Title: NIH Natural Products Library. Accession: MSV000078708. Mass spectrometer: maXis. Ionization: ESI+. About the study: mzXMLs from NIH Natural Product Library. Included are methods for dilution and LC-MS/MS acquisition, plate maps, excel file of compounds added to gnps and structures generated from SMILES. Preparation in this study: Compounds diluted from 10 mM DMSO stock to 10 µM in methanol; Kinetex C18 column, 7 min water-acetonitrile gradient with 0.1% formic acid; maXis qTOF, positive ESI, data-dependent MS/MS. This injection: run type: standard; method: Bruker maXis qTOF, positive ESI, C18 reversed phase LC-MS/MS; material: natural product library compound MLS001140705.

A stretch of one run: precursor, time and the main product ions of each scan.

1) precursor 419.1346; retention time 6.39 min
strong (>30%): 385.1714 349.1846 333.1648 312.1540 300.1537 293.1352 283.1271 281.1013 272.1311 269.1157 256.1027 242.0634 225.0901 196.0365 195.9613 185.1270 177.0101 176.9915 171.1179 156.0796 147.9772 127.0323

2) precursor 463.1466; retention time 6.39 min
strong (>30%): 461.3055 440.5221 437.1949 437.1616 428.2235 407.2153 401.1853 398.3321 383.1672 365.1468 337.1599 314.1540 309.1682 296.1124 292.0883 257.0910 187.0356 184.9185 171.0607 144.8418 142.9509 127.0415

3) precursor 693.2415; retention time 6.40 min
strong (>30%): 690.1796 689.3171 556.0651 537.3931 456.3091 452.1691 449.2916 447.3447 446.9828 430.1366 424.7216 404.7210 373.0887 371.1536 365.1354 329.2421 317.1738 307.2465 276.1249 184.8887
medium (5-30%): 554.9206 182.0796

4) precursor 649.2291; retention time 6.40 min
strong (>30%): 621.4867 619.2906 603.4059 592.4124 565.1505 481.7201 456.1349 429.8436 395.1488 359.2418 351.1510 343.1414 317.1560 271.9801 247.8697 244.9405 201.0112 200.1176 190.9261 185.1216 137.0172 133.0835

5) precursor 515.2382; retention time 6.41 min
strong (>30%): 143.0152 115.0215 105.0002
medium (5-30%): 492.2484 477.4016 457.3307 372.1595 354.0292 315.1853 307.1109 254.0687 234.1436 233.0850 161.0251 157.0611 156.9413 145.0098 144.0144 141.1413 134.0332 133.0856 104.0544

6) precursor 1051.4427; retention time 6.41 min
strong (>30%): 538.3970 537.3942
medium (5-30%): 539.3965
weak (<5%): 882.5106 541.3964 540.3914 538.8724 537.4949 537.2661 537.1759 536.6258 496.7362 447.3286 438.9865 395.3789 371.1613 369.2046 332.9220

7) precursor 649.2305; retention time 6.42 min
strong (>30%): 647.4113 612.5247 601.9655 591.3480 583.0335 560.6843 537.4161 527.0972 392.8541 375.2451 372.1536 371.1581 342.8654 328.2142 306.8947 305.2477 298.7799 287.0189 276.3238 232.8967 226.9587 223.1567

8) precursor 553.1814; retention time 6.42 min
strong (>30%): 551.3542 541.1675 494.4322 473.3573 426.2125 313.1956 254.7417 227.0445 212.7704 199.0972 184.0889 160.9257 156.0823 139.0752 130.0698
medium (5-30%): 551.1163 464.1348 155.0645
weak (<5%): 242.2651

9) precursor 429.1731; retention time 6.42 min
strong (>30%): 373.1738 371.1619 328.6939 326.3347 324.3208 312.2981 311.2914 298.7971 261.1328 234.9941 217.9106 210.0300 195.9170 116.9492
medium (5-30%): 313.8758 313.1006 281.7027 222.0283 195.0127 132.1688

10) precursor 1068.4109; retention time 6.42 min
strong (>30%): 554.3862 553.3988 553.3721 539.3973 536.8656 468.8991 371.1686 326.1262 313.1814 213.1218
medium (5-30%): 774.3851 722.3210 537.3771 522.3557 509.1263 456.1398 431.7445 372.1480 329.2282 318.0006 314.1650 158.9599

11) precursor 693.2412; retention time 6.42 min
strong (>30%): 691.4361 548.1766 538.2222 537.3904 530.7314 491.0922 481.0047 407.1998 381.8007 372.1710 371.1566 360.8435 339.1487 327.1550 326.6980 322.2096 311.2965 228.1615 220.9354 165.0853 158.9649 107.9662

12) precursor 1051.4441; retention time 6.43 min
strong (>30%): 538.3981 537.3936
medium (5-30%): 539.3951
weak (<5%): 540.3982 537.5193 511.2394 371.1588

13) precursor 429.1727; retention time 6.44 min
strong (>30%): 423.5134 423.2881 397.3087 386.6501 382.4078 371.1522 356.4113 355.6678 325.3290 312.2950 312.2455 311.2897 301.7079 204.9758 203.9995 154.8367
medium (5-30%): 427.2694 263.7365 254.8594

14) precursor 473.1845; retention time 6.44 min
strong (>30%): 460.9218 450.8590 433.4709 433.1063 430.2985 418.2055 405.1824 339.1499 305.1644 269.1619 268.1669 199.0580 183.9728 171.0376 157.0886 150.0304
medium (5-30%): 372.8780 311.2861 128.9939

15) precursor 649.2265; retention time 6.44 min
strong (>30%): 615.5630 614.3785 598.6450 594.0084 538.4072 537.4194 536.4924 513.1357 437.9743 437.2124 427.2899 411.1535 407.1519 385.1683 373.2278 371.1544 339.1426 331.2175 239.1188 226.9457 132.9892
medium (5-30%): 100.0735

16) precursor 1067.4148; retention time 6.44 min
strong (>30%): 719.3771 663.4545 570.0783 562.9159 555.3638 554.3812 553.3655 537.3835 451.8823 371.1851 313.2000 313.1775 236.9662 179.0073
medium (5-30%): 967.3322 819.3212 551.2007 450.8675 362.8578 315.1572 132.9961 123.9448

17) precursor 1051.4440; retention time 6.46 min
strong (>30%): 538.3970 537.3927
medium (5-30%): 539.3915
weak (<5%): 540.3921

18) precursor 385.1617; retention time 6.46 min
strong (>30%): 366.8986 355.2290 336.9575 334.3104 329.2460 325.3429 324.3206 315.1285 309.1439 280.9547 261.0750 234.1587 186.0761 175.1325 142.9677
medium (5-30%): 327.8066 280.8013

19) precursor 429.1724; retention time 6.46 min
strong (>30%): 427.2894 340.2279 325.3573 324.3278 313.2905 313.1355 312.3047 312.2275 311.2976 310.9908 309.2734 303.2548 293.1779 292.9803
medium (5-30%): 382.1894 339.1825 312.1678 312.1080 310.8820 176.8646 173.0684 133.9824

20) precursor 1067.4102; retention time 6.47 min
strong (>30%): 554.3788 553.3758 537.3932 313.1765
medium (5-30%): 808.9650 556.3687 555.3605 553.4885 551.4191 551.3903 538.4062 525.9824 519.0355 483.4693 472.1885 454.5001 409.2342 339.1605 314.1882 310.0194 272.2659 252.8170

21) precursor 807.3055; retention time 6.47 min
strong (>30%): 537.3919
medium (5-30%): 709.5080 705.4583 539.3904 538.3963 537.4741 529.0908 524.4407 450.0770 403.2168 369.2125 362.9408 361.2441 344.8101 313.1531 294.2114 293.1507 292.1837 289.2653 224.7619 132.9868 107.9681

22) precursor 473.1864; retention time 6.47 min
strong (>30%): 387.1546 385.1952 374.1815 341.1537 339.1568 331.0577 311.2928 301.0545 282.1035 272.7456 249.1783 209.0762 152.9920 115.9697

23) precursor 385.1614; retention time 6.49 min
strong (>30%): 375.4570 336.9722 324.3356 195.0848 176.0213 175.0930 173.0763 156.9487 152.0580 144.9617 109.1044

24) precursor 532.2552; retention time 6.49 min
strong (>30%): 385.1808 371.1502 369.3158 330.2001 262.9095 237.0119 230.9567 226.9454 184.9836 171.1441 164.8858 156.0226 154.0672 145.0130 143.9618 143.0165 140.9332 123.0135 119.0245 105.0046
medium (5-30%): 405.1859 212.0509

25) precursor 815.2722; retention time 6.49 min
strong (>30%): 539.4055 538.3969 537.3967
medium (5-30%): 750.0327 694.8101 557.3993 540.3965 538.2773 529.7916 428.1621 401.8596 388.9503 301.1409 300.1160 298.2329 297.2321 256.0042 236.9353 232.1378 228.9647 220.9767 107.9682

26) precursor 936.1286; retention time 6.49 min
strong (>30%): 538.3879 537.3966 536.8652 422.3267 420.2058 371.1655 357.1590 313.1497 312.1502 140.1781
medium (5-30%): 781.7849 706.8176 567.0783 539.4064 423.3294 419.2721 312.8961 297.1375 295.1203 205.9112 167.0704 125.0082

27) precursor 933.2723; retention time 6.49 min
strong (>30%): 538.3904 537.3951 376.3126 313.1417 312.1436
medium (5-30%): 826.2452 767.1738 687.9337 567.1068 538.1388 489.0871 422.3175 420.1884 419.1564 404.8976 367.1847 359.2006 343.2486 309.1160 256.0998 243.9375 142.9392

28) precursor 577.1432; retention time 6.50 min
strong (>30%): 575.4092 465.1482 430.7605 387.0842 372.1735 371.1493 360.9908 340.0958 322.3344 297.2418 277.2077 243.9579 241.9583 216.9889 159.8368 146.8634 95.0840
medium (5-30%): 495.0295 409.1417 240.9625 168.9304 129.9676

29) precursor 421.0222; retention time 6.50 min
strong (>30%): 365.1013 347.0918 213.0540
medium (5-30%): 367.1030 366.1025 350.0782 349.0820 348.0922 323.0515 319.0962 311.0551 185.0585 171.0432
weak (<5%): 321.0763 299.0529 214.0578 187.0749 160.0457 159.0444 151.0392 137.0210 131.0473

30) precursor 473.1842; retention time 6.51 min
strong (>30%): 471.2940 464.5091 459.6575 452.0216 451.0700 434.9595 430.1702 406.7495 405.1741 385.4689 365.0902 298.2056 270.9639 270.2894 252.0898 199.9687 185.0595 184.8998 178.0897 137.0337 133.0993 109.1003

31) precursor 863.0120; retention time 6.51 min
strong (>30%): 443.1460
medium (5-30%): 604.1011 537.3925 497.0777 461.1480 445.1416 444.1514 442.1324 389.2563 388.0877 387.0788 381.3186 351.1851 350.1844 349.1771 271.1966 243.9003
weak (<5%): 441.1369 366.1216 365.0104 255.0054 147.1772

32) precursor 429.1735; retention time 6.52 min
strong (>30%): 420.8590 406.1001 405.1100 389.6653 389.1777 373.1622 372.1608 371.1618 329.0331 316.9474 312.2875 311.2921 293.1407 256.0967 226.9515 214.2681 188.8721 185.2008 172.1168 152.9503 138.0234 95.8794

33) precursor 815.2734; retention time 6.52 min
strong (>30%): 538.3935 537.3890
medium (5-30%): 714.0590 565.4778 548.0740 539.3829 538.2221 537.4698 510.4833 439.7210 421.2184 397.2331 396.3648 366.1673 307.0934 304.1707 301.1306 299.2456 297.1582 255.1675 243.0308 147.9678

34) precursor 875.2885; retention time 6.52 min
strong (>30%): 698.4876 661.7582 539.4095 538.4022 537.4698 537.3936 459.2992 403.2295 403.1535 399.0837 372.4551 371.1495 371.0928 369.2204 363.2065 362.1641 360.2350 342.9539 311.9289 221.0123 133.9779 129.9881

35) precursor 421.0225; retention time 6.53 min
strong (>30%): 365.1004 347.0897 213.0543
medium (5-30%): 367.1056 366.1038 350.0779 349.0681 348.0963 323.0577 319.0949 311.0545 214.0587 185.0582 159.0434 137.0226
weak (<5%): 325.0711 309.0758 301.0894 187.0750 171.0453 160.0480 157.0642

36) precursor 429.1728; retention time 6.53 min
strong (>30%): 427.3012 427.0256 385.2924 383.8443 359.2340 341.3260 316.3376 312.2967 311.2946 299.2955 279.7714
medium (5-30%): 417.2200 386.8879 386.1562 385.0072 375.7573 374.0964 342.1060 342.0397 314.3549 281.2147 261.0375

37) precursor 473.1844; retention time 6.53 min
strong (>30%): 471.2888 470.3171 431.7022 431.4252 426.3965 419.3041 417.4681 408.7870 408.3484 403.1927 402.8411 402.3140 401.1691 390.1243 360.2192 351.1546 346.0933 329.1264 271.1239 215.0988
medium (5-30%): 431.1400 419.8993

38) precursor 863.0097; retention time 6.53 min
strong (>30%): 537.3905 444.1520 443.1461 387.0707 349.1740
medium (5-30%): 642.7673 625.6910 539.3875 538.4019 527.0915 461.1513 457.2958 389.0676 376.1317 350.2765 350.1801 349.3151 347.2717 346.2858 220.9349 212.9297 195.8414

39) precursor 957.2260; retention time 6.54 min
strong (>30%): 538.3978 537.3939
medium (5-30%): 864.3221 583.3351 559.4585 539.4045 513.1389 506.1343 495.0775 492.1282 466.1354 443.2119 389.1736 387.1698 385.2025 383.9184 369.2044 310.2047 283.0634 142.9366 133.9800 110.8952

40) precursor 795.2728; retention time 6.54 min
strong (>30%): 731.3069 662.0796 656.3818 619.3200 577.3467 538.4659 537.4642 537.3815 479.1721 465.0617 373.1770 372.1856 371.1604 353.1714 349.8802 331.1044 328.1017 293.2969 264.1138 226.9391 190.9673 156.9385

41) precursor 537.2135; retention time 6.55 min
strong (>30%): 537.2200 529.6492 484.1301 456.4325 443.1284 405.9191 369.2102 327.7308 271.2487 264.1532 261.8776 253.0257 247.7977 234.9980 218.9810 217.9867 216.9770 188.0277 144.9641 138.0934 128.9575 106.1333

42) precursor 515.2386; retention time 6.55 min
strong (>30%): 144.0223 143.0177 115.0220 105.0026
medium (5-30%): 347.2052 327.1890 258.1293 225.8462 213.0663 209.0847 185.0214 179.0309 174.9402 174.0910 161.0467 161.0247 160.1211 142.9789 133.0305 119.0157 116.0215 115.1246

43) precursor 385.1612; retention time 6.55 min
strong (>30%): 345.2166 324.3168 311.1943 306.9710 292.1495 283.0368 277.0882 264.0788 247.8008 225.1528 150.0692 132.0130

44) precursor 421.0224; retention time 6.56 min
strong (>30%): 365.0999 347.0884 213.0532
medium (5-30%): 394.2711 366.1033 364.0866 350.0782 348.0961 323.1637 282.7556 273.0874 244.1270 234.9724 231.1169 214.0585 202.0990 180.0309 163.0787 159.0424 144.0811 127.0570 117.0782

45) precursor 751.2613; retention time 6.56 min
strong (>30%): 744.6403 712.3806 711.3736 710.3766 709.3832 693.3400 641.0836 571.2278 570.3101 538.4155 537.3861 468.2178 454.8267 415.2145 396.1901 374.1544 371.1653 342.9276 317.0427 227.9268 170.9592 133.0831

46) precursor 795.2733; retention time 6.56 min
strong (>30%): 537.4069 502.1129 491.3650 439.1614 385.2809 372.1744 308.8499 305.7065 199.0998 158.9547
medium (5-30%): 793.5535 707.4734 675.4930 603.0785 529.2279 522.8282 474.9211 401.1654 371.1576 344.2262 334.8890 129.9857

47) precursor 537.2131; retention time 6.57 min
strong (>30%): 503.1979 485.1605 403.1744 392.2311 389.3276 386.1805 385.1799 373.8624 372.1596 371.2118 370.8783 370.2198 369.2070 352.2602 297.9755 229.9266 216.9797 162.9697 143.0131 121.0897 111.1136 110.1026

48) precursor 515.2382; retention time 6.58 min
strong (>30%): 143.0179 115.0209
medium (5-30%): 398.3297 346.8572 342.2772 327.2162 299.1963 283.1243 196.9994 179.0392 163.0231 162.0259 145.0146 144.0216 133.0289 119.8685 116.0298 114.9924 114.9091 105.9470 105.0008 100.9014

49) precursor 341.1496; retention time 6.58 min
strong (>30%): 310.0232 295.1410 234.9880 232.9544 219.1139 201.9070 190.0365 180.9778 162.9875 161.1025 145.1128 144.9612
medium (5-30%): 317.9350 234.2533

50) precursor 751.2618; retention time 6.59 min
strong (>30%): 713.1714 711.3793 710.3804 709.3777 694.3904 694.3386 662.7828 578.2809 537.3839 487.1776 456.8585 451.2858 449.0098 371.1696 363.8517 335.3122 315.1147 278.9038 150.9949
medium (5-30%): 713.3680 538.3893 472.3533

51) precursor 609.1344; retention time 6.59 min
strong (>30%): 607.3465 606.4174 605.4230 580.0099 573.3379 547.4221 538.4146 538.3785 460.2809 454.8571 387.1942 364.1820 360.9381 349.1740 345.2171 333.8196 327.9222 278.9171 254.2401 209.1109 184.8945 153.0488

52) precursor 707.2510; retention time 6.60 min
strong (>30%): 704.2209 692.4660 633.8821 619.2556 613.4991 595.0793 593.9631 579.9080 560.2967 538.4018 537.4023 536.5140 533.5079 525.0783 451.1326 416.8217 371.1573 352.3416 223.9091 199.0884 195.0484 158.9696

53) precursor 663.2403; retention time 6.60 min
strong (>30%): 661.6033 658.8010 623.7856 595.4677 578.3417 562.7775 553.7534 550.7834 496.2606 486.8881 481.2643 481.2513 452.1181 441.3200 416.2530 395.1881 330.8763 316.2208 310.2012 291.7990 284.8173 263.7876

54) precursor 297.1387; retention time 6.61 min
strong (>30%): 295.1540 283.0298 265.0109 208.9723 180.7927 176.0510 175.0389 164.9801 148.9739 147.0474 145.9673 127.9289 119.0851 119.0472
medium (5-30%): 168.0234

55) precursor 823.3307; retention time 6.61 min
strong (>30%): 538.3961 537.3896
medium (5-30%): 809.3685 705.4150 577.8345 539.3861 536.9613 518.7990 483.3068 478.1575 443.7987 429.9382 403.9243 395.1850 371.1649 348.8014 344.8096 311.2291 306.8835 222.1643 183.9346 158.9671

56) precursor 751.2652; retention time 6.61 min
strong (>30%): 713.3624 712.4046 712.3595 711.3551 710.2707 709.3804 694.3504 693.3395 681.4126 638.4402 638.2441 538.3898 537.3806 489.1436 435.1620 386.1757 357.1359 351.0800 319.0336 196.0364 192.1683 158.9646

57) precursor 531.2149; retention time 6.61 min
strong (>30%): 485.0761 437.1821 401.1731 396.1660 385.1673 380.1799 365.2264 329.2527 319.1794 310.9834 256.0898 180.8114 177.0258 176.9226 161.0239 145.0334 144.0213 143.0184 119.0851 115.0242 105.0025
medium (5-30%): 401.9308

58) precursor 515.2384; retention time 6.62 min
strong (>30%): 143.0155 115.0221
medium (5-30%): 512.3323 431.0739 365.1048 330.2250 329.2059 313.2170 215.0375 197.9947 173.1284 164.0994 161.0265 149.1319 145.0102 144.0195 142.9699 134.9978 133.0296 117.0157 105.0147 104.9979

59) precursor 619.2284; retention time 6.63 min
strong (>30%): 610.1122 608.7709 579.3315 578.3286 577.5141 577.3210 569.7015 538.4162 537.3917 447.7445 413.8163 409.6727 403.1864 393.4413 331.1805 289.2852 284.8275 242.9554 240.9574 235.0150 216.9827 196.9459

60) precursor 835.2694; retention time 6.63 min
strong (>30%): 538.3960 537.3934
weak (<5%): 727.8665 657.7593 563.1129 540.4259 540.3884 539.4007 506.2552 490.2492 427.7539 425.1112 407.1147 399.1944 387.1307 371.1650 347.2828 323.1707 310.8115 288.9198 285.1063 128.9552
